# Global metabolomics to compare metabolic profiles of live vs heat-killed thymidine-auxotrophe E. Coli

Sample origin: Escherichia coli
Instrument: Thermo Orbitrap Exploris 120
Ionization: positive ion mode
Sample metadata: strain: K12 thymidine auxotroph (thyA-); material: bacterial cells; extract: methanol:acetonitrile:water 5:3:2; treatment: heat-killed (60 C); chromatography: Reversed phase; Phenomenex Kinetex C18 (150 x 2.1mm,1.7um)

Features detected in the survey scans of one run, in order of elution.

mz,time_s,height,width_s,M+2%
110.522,169,1.6e5,3,-
719.585,169,7.0e4,10,-
708.457,169,6.9e4,11,-
666.498,169,5.3e4,13,-
215.983,169,4.2e4,28,-
432.841,169,4.1e4,17,-
692.586,169,4.0e4,11,-
256.264,169,7.7e5,2,-
693.589,169,9.5e4,12,-
704.481,169,7.7e4,4,-
91.009,169,4.6e4,5,-
176.106,169,4.6e4,4,-
108.056,169,3.9e4,4,-
96.056,169,3.9e4,4,-
83.708,169,3.8e4,1,-
753.365,170,9.2e5,2,11
139.988,170,6.4e5,65,-
664.492,170,5.7e5,12,-
776.441,170,4.7e5,2,13
748.409,170,4.0e5,2,11
731.383,170,2.0e5,2,-
686.474,170,1.9e5,11,-
697.602,170,1.9e5,11,70
156.991,170,1.2e5,22,-
165.991,170,1.2e5,30,-
644.443,170,9.9e4,4,-
120.026,170,8.7e4,19,-
799.421,170,8.4e4,2,-
252.876,170,7.8e4,27,-
769.339,170,6.2e4,2,-
691.582,170,5.9e4,7,-
159.969,170,5.0e4,19,-
294.866,170,4.4e4,6,-
195.993,170,3.9e4,8,-
186.981,170,8.5e5,33,-
695.596,170,1.5e5,13,-
184.002,170,8.4e4,33,-
695.447,170,7.5e4,8,-
694.592,170,5.9e4,10,-
715.571,170,3.8e4,6,-
183.988,170,3.5e4,10,-
112.520,170,2.7e5,16,-
717.578,171,5.0e4,10,-
100.014,171,4.5e4,5,-
549.353,171,4.3e4,6,-
404.236,171,3.7e4,7,-
195.102,171,3.5e4,24,-
161.082,171,1.6e5,3,-
222.171,171,4.1e4,4,-
793.758,171,4.0e4,14,-
298.882,171,3.6e4,16,-
282.279,171,9.2e5,2,-
113.017,171,4.5e5,56,-
200.972,171,7.8e4,22,-
182.985,172,5.6e5,22,-
100.510,172,3.6e5,29,-
696.599,172,8.1e4,10,-
308.890,172,7.6e4,27,-
143.981,172,5.6e4,20,-
354.932,172,4.4e4,24,-
113.519,172,4.2e4,6,-
114.091,172,4.1e4,54,-
97.515,172,4.1e4,6,-
88.509,172,3.5e4,6,-
188.979,172,1.4e5,66,-
769.360,172,6.4e4,2,-
224.988,172,5.6e4,21,-
764.404,172,5.5e4,1,-
167.986,172,5.3e4,28,-
216.124,172,3.5e4,2,-
74.060,172,1.1e5,1,-
181.014,172,6.0e4,31,-
84.064,172,5.0e4,12,-
277.910,172,3.9e4,16,-
141.983,173,2.8e5,67,-
110.522,173,1.8e5,3,-
80.948,173,1.1e5,18,-
172.956,173,6.5e4,18,-
180.990,173,4.1e4,19,-
209.946,173,4.0e4,11,-
282.910,173,3.6e4,5,-
105.043,173,3.6e4,4,-
100.014,173,5.0e4,2,-
226.012,173,2.0e5,68,-
792.430,173,5.7e4,19,-
133.033,173,5.6e4,2,-
558.413,173,5.4e4,5,-
689.575,173,4.0e4,13,-
789.234,173,3.7e4,15,-
738.637,173,3.6e4,4,-
208.021,173,3.6e4,24,-
563.368,173,9.0e4,5,-
126.103,174,7.2e5,8,-
128.118,174,6.6e5,8,-
101.071,174,6.0e5,10,-
140.118,174,1.9e5,2,-
129.066,174,1.6e5,10,-
99.092,174,1.5e5,2,-
131.082,174,1.5e5,2,-
232.182,174,5.5e4,2,-
